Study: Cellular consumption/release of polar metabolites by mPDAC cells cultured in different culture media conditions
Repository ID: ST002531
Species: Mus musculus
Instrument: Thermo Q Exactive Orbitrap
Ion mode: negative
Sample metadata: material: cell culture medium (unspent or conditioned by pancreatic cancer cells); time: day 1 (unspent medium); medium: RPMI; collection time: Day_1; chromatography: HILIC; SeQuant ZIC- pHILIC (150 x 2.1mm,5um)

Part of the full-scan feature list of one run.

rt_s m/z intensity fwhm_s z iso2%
402 137.968 2.1e4 15 - -
402 668.602 1.8e4 7 - -
404 668.092 2.6e4 7 - -
404 300.873 2.3e4 24 - -
404 188.976 2.2e4 7 - -
404 453.016 1.8e4 11 - -
405 126.906 1.4e5 23 - -
405 333.039 3.4e4 14 - -
405 159.548 2.9e4 15 - -
405 275.937 2.6e4 19 - -
405 293.046 2.1e4 18 - -
405 238.110 2.0e4 44 - -
406 115.004 4.0e4 41 - -
406 668.518 2.1e4 8 - -
406 230.014 2.1e4 21 - -
407 76.971 1.5e5 15 - -
407 118.928 2.0e4 11 - -
407 211.099 1.9e4 12 - -
408 324.008 5.0e4 17 - -
408 463.876 2.1e4 8 - -
408 398.876 2.1e4 30 - -
408 149.043 1.8e4 12 - -
410 311.171 6.2e4 27 - -
410 325.187 5.2e4 48 - -
410 177.042 1.9e4 37 - -
410 499.153 1.8e4 25 - -
411 128.029 6.3e4 33 - -
411 96.986 5.6e4 56 - -
411 159.543 3.8e4 7 - -
411 148.039 3.8e4 8 - -
411 100.041 2.6e4 19 - -
411 428.841 2.2e4 23 - -
411 232.028 2.1e4 19 - -
411 292.893 2.0e4 23 - -
411 250.852 1.8e4 18 - -
412 244.033 4.5e4 15 - -
412 148.051 3.5e4 8 - -
413 399.989 3.8e4 14 - -
413 424.042 3.0e4 10 - -
413 188.038 2.8e4 15 - -
